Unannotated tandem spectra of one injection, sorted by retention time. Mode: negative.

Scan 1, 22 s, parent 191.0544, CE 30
(71.0120 7)
(85.0278 78)
(87.0071 14)
(93.0328 22)
(109.0279 6)
(111.0434 9)
(127.0382 24)
(171.0280 7)
(173.0438 16)
(191.0544 999)

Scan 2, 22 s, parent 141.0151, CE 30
(70.4945 784)
(75.4956 869)
(87.0925 872)
(98.1738 999)
(118.5284 867)

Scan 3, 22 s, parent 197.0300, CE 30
(72.9913 30)
(97.0023 28)
(109.0642 15)
(111.0053 18)
(121.9978 594)
(123.0431 15)
(125.0220 32)
(125.0585 18)
(126.0292 50)
(127.0130 159)
(135.0426 25)
(139.0004 411)
(140.0080 13)
(153.0537 61)
(154.0239 999)
(165.0036 529)
(179.0323 16)
(197.0290 625)

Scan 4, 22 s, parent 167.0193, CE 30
(78.9171 20)
(96.0186 73)
(97.0023 16)
(123.0065 5)
(123.0430 20)
(124.0134 380)
(142.0238 38)
(167.0192 999)

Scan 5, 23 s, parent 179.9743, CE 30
(80.9787 999)
(92.0125 52)
(107.9896 55)
(120.9914 49)
(124.9684 63)
(135.9841 12)
(136.0470 49)
(151.9793 65)
(152.9633 450)
(179.9743 957)

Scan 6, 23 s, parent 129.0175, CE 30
(83.0488 42)
(85.0277 999)
(85.0643 51)
(111.0438 41)
(129.0168 48)

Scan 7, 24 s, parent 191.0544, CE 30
(85.0277 83)
(87.0070 14)
(93.0328 28)
(109.0277 9)
(111.0431 10)
(127.0382 26)
(171.0280 8)
(173.0440 18)
(191.0543 999)

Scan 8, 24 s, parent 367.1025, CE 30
(71.0121 95)
(85.0278 36)
(93.0330 33)
(101.0231 29)
(113.0226 190)
(115.0190 204)
(125.0228 38)
(145.0293 40)
(157.0295 157)
(169.0297 82)
(173.0438 98)
(187.0402 463)
(191.0544 183)
(193.0491 73)
(205.0508 196)
(277.0723 576)
(307.0829 29)
(367.1034 999)

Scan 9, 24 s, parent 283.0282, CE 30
(71.0122 280)
(94.9792 311)
(115.0190 234)
(120.9752 651)
(125.0223 180)
(138.9857 545)
(148.9894 483)
(157.0294 192)
(169.0294 185)
(187.0402 999)
(192.9968 193)
(202.9987 103)
(211.0073 457)
(221.0103 239)
(223.0061 117)
(247.0073 162)
(265.0178 547)
(283.0281 678)

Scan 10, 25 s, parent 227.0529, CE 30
(71.0122 175)
(73.0278 43)
(83.0122 113)
(84.9913 12)
(85.0276 138)
(99.0070 803)
(101.0227 24)
(111.0070 519)
(112.9862 999)
(115.0016 20)
(129.0175 324)
(142.9969 121)
(145.0121 15)
(173.0077 245)
(183.0646 14)
(191.0182 22)
(208.9840 39)
(227.0541 37)

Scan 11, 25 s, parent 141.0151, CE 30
(75.4410 902)
(85.2005 793)
(93.9321 821)
(113.0234 847)
(120.1775 999)

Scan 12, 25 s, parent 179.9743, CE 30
(80.9787 999)
(92.0124 35)
(107.9894 28)
(119.0485 18)
(120.9908 25)
(124.9685 64)
(136.0466 66)
(136.0754 15)
(137.0230 23)
(138.0259 115)
(151.9792 56)
(152.0419 56)
(152.9635 453)
(163.0381 61)
(165.9806 15)
(179.9743 888)

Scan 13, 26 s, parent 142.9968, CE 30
(96.0642 697)
(142.9958 999)

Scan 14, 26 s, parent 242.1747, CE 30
(181.1581 204)
(198.1845 16)
(224.1640 47)
(225.1480 356)
(242.1747 999)

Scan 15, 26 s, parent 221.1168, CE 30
(149.0954 128)
(165.0540 7)
(177.1267 116)
(221.1167 999)

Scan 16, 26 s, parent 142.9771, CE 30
(124.1023 114)
(142.9769 999)

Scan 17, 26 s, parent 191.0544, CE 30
(71.0121 7)
(85.0278 76)
(87.0071 20)
(93.0329 22)
(109.0276 7)
(111.0432 9)
(127.0383 29)
(171.0288 5)
(173.0443 17)
(191.0544 999)

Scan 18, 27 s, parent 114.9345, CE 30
(71.0120 7)
(84.9291 7)
(114.9345 999)

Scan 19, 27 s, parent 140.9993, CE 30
(78.3970 882)
(85.1836 931)
(106.0424 952)
(112.2050 910)
(132.6937 999)

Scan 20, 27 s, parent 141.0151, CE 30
(75.6905 780)
(134.5834 756)
(141.0183 999)

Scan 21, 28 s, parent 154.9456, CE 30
(72.9362 11)
(72.9914 13)
(76.9689 13)
(92.8804 11)
(111.0069 55)
(154.9455 999)

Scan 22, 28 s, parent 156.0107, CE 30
(78.0420 9)
(78.9715 19)
(79.9794 16)
(92.0488 439)
(93.0314 9)
(104.0386 9)
(113.0040 10)
(114.9345 11)
(156.0107 999)

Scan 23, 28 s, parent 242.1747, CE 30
(172.0878 19)
(181.1575 144)
(194.8794 18)
(224.0586 21)
(224.1647 33)
(225.1481 285)
(242.1747 999)

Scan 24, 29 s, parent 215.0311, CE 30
(71.0119 218)
(89.0227 378)
(92.0489 97)
(93.0522 99)
(101.0219 65)
(113.0225 63)
(138.0375 86)
(142.9954 53)
(143.9984 117)
(147.0993 428)
(149.1147 732)
(154.9456 999)
(159.0085 82)
(172.9556 250)
(178.8362 57)
(179.0327 97)
(196.9918 98)

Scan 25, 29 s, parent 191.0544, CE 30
(71.0120 8)
(85.0278 81)
(87.0072 17)
(93.0328 27)
(109.0276 6)
(111.0432 10)
(112.9863 7)
(127.0384 23)
(171.0279 7)
(173.0439 16)
(191.0543 999)

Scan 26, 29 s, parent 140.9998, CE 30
(75.1895 914)
(89.5083 999)

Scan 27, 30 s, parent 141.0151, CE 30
(77.9244 940)
(82.9524 975)
(95.3968 982)
(104.1755 999)
(115.3950 949)

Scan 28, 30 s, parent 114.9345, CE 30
(83.8876 9)
(97.9294 9)
(99.0881 9)
(106.0118 9)
(114.9345 999)

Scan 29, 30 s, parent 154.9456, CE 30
(72.9913 15)
(96.8571 8)
(111.0068 38)
(154.9455 999)

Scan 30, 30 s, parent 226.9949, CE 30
(71.0122 148)
(73.0279 39)
(83.0121 57)
(85.0280 49)
(99.0070 721)
(111.0071 411)
(112.9863 999)
(129.0177 264)
(136.0811 25)
(142.9965 109)
(172.2114 31)
(173.0073 198)
(226.9955 147)

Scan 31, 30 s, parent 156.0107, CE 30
(78.9714 17)
(79.9793 34)
(92.0488 511)
(156.0107 999)

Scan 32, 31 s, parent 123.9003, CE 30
(74.3199 20)
(78.9582 18)
(98.7390 20)
(123.9002 999)

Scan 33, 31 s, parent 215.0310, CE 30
(71.0122 58)
(89.0226 79)
(92.0487 42)
(93.0518 69)
(136.0214 39)
(138.0372 69)
(142.9947 54)
(147.0990 218)
(149.1151 572)
(154.9458 999)
(159.0098 42)
(172.9558 170)
(196.9919 144)
(203.2067 63)

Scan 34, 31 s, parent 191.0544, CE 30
(71.0120 11)
(85.0278 70)
(87.0070 19)
(93.0328 23)
(109.0276 8)
(111.0433 13)
(127.0382 21)
(173.0437 15)
(191.0544 999)

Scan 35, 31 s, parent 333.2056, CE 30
(103.0551 9)
(203.2146 15)
(314.8716 59)
(333.2054 999)

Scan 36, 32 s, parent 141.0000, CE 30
(84.3256 999)
(86.0411 992)
(88.5291 909)
(102.6721 881)

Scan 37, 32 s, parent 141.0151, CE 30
(72.9315 895)
(89.4547 999)
(101.1915 982)
(106.3437 929)

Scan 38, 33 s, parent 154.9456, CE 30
(72.9914 15)
(85.0126 6)
(111.0070 14)
(154.9456 999)

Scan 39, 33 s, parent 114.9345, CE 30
(114.5742 10)
(114.9111 10)
(114.9345 999)

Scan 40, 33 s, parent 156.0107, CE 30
(78.9718 13)
(79.9792 24)
(92.0488 493)
(150.1547 10)
(156.0107 999)

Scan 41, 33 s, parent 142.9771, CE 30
(142.9777 639)
(143.0232 671)
(143.0358 201)
(143.0486 999)
(143.1061 287)

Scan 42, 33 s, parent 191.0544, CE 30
(85.0278 73)
(87.0072 21)
(93.0325 24)
(111.0433 10)
(127.0382 27)
(173.0440 17)
(191.0544 999)

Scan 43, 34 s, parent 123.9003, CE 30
(79.0363 27)
(85.9927 25)
(121.2385 25)
(123.9003 999)

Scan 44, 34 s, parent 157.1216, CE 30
(92.0489 15)
(93.0522 56)
(96.9745 52)
(98.9373 32)
(98.9700 23)
(102.8486 14)
(113.9240 126)
(157.1216 999)

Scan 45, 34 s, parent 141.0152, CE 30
(90.6828 899)
(116.9918 906)
(132.6651 999)

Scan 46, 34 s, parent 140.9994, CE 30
(82.4854 970)
(133.5125 999)

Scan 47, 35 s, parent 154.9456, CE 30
(72.9913 13)
(111.0069 8)
(154.9456 999)

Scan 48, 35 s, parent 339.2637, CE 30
(77.9821 38)
(159.9372 42)
(174.9914 47)
(181.8006 40)
(196.1686 51)
(199.8950 41)
(199.9200 119)
(214.1796 999)
(214.2005 70)
(240.1587 309)
(256.9020 211)
(339.2622 378)

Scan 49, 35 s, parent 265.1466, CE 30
(96.9583 399)
(265.1465 999)

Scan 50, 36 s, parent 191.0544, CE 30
(85.0278 74)
(87.0070 18)
(93.0331 26)
(111.0435 8)
(127.0383 18)
(173.0438 20)
(191.0544 999)

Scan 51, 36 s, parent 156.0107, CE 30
(78.9717 18)
(79.9793 36)
(81.0323 9)
(92.0489 502)
(156.0107 999)

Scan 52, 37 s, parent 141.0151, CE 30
(81.6982 999)

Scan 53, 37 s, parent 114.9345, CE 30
(94.1585 11)
(114.9345 999)

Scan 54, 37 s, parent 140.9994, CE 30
(78.0137 999)
(118.6755 893)

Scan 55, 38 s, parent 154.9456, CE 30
(72.9912 16)
(111.0070 13)
(154.9456 999)

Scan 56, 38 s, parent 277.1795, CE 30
(176.9274 150)
(194.9383 171)
(203.2123 34)
(205.1581 48)
(277.1796 999)

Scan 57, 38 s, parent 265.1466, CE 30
(96.9583 404)
(195.9618 7)
(196.9345 12)
(265.1466 999)

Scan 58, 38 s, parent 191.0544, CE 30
(85.0278 75)
(87.0070 18)
(93.0327 23)
(109.0276 7)
(111.0432 8)
(127.0385 24)
(173.0437 18)
(191.0544 999)

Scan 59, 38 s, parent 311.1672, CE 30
(183.0105 34)
(197.0281 10)
(202.0764 9)
(246.2635 8)
(274.7813 8)
(274.8799 213)
(292.8899 106)
(299.7296 7)
(311.1671 999)

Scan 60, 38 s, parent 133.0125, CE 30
(71.0123 426)
(72.9915 92)
(115.0020 999)

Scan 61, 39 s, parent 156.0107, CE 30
(78.9716 17)
(79.9795 19)
(92.0489 461)
(115.9193 9)
(153.9837 9)
(156.0107 999)

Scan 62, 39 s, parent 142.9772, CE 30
(126.9093 285)
(142.9774 999)

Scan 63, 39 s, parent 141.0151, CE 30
(73.8721 586)
(109.7672 575)
(115.9200 607)
(141.0188 999)

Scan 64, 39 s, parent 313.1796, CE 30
(103.0348 7)
(251.1783 13)
(254.9055 8)
(259.8022 7)
(261.2879 7)
(269.1904 44)
(274.8791 27)
(276.8784 26)
(294.8876 15)
(313.1797 999)

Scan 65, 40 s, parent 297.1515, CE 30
(73.9719 12)
(184.0180 22)
(297.1514 999)

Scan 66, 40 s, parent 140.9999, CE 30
(76.1602 971)
(93.7519 999)

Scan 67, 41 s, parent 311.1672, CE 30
(183.0104 43)
(184.0181 14)
(197.0271 6)
(274.8794 45)
(292.8891 24)
(311.1670 999)

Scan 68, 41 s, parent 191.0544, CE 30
(85.0277 85)
(87.0069 12)
(93.0328 26)
(101.1295 5)
(111.0434 7)
(116.8531 5)
(127.0386 26)
(171.0284 6)
(173.0431 8)
(191.0544 999)

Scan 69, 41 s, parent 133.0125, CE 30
(71.0122 504)
(72.9915 76)
(89.0229 58)
(115.0019 999)
(133.0131 295)

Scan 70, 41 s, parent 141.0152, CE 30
(117.3103 999)

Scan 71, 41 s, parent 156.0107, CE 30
(78.0506 9)
(78.9717 32)
(79.9795 21)
(92.0489 418)
(156.0108 999)

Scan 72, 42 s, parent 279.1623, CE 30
(72.8834 8)
(96.9584 362)
(159.1578 9)
(196.9343 31)
(203.2046 12)
(232.9194 9)
(279.1623 999)

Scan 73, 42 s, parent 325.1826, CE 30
(95.9756 9)
(137.0273 10)
(183.0113 14)
(199.1047 39)
(325.1826 999)

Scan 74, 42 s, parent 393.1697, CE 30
(183.0106 15)
(311.1672 999)
(314.8734 18)

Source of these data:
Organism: Homo sapiens
Mass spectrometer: Thermo Q Exactive Plus Orbitrap
Preparation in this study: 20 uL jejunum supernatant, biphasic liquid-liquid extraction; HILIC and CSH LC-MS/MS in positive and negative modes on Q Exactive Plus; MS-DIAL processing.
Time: time point 2
Material: jejunum lumen supernatant
Method: CSH, negative mode
Sample: factor: Time point 2
Title: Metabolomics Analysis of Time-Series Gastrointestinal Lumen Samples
